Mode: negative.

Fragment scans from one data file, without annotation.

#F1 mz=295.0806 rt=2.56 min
peak_mz	rel_int
295.0808	100

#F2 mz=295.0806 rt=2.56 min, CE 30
peak_mz	rel_int
72.7708	46
96.8599	76
119.0473	64
163.0368	100

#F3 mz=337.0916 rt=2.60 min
peak_mz	rel_int
337.0921	100

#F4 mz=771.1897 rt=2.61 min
peak_mz	rel_int
385.1615	7
386.1637	1
387.1647	100
388.1673	14
389.1716	2
771.1903	44

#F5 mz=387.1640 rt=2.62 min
peak_mz	rel_int
121.0264	17
122.0217	1
122.0295	1
385.1615	7
387.1647	100

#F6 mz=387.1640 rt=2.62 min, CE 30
peak_mz	rel_int
387.1624	100

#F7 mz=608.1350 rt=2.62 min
peak_mz	rel_int
608.1356	100

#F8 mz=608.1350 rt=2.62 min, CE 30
peak_mz	rel_int
608.1360	100

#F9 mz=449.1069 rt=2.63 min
peak_mz	rel_int
355.1016	45
356.1062	8
449.1069	100

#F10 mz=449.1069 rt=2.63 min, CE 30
peak_mz	rel_int
72.2445	90
96.8560	68
96.8631	100
449.1082	56

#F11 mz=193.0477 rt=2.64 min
peak_mz	rel_int
191.0527	18
193.0479	100

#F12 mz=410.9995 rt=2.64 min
peak_mz	rel_int
410.9998	100
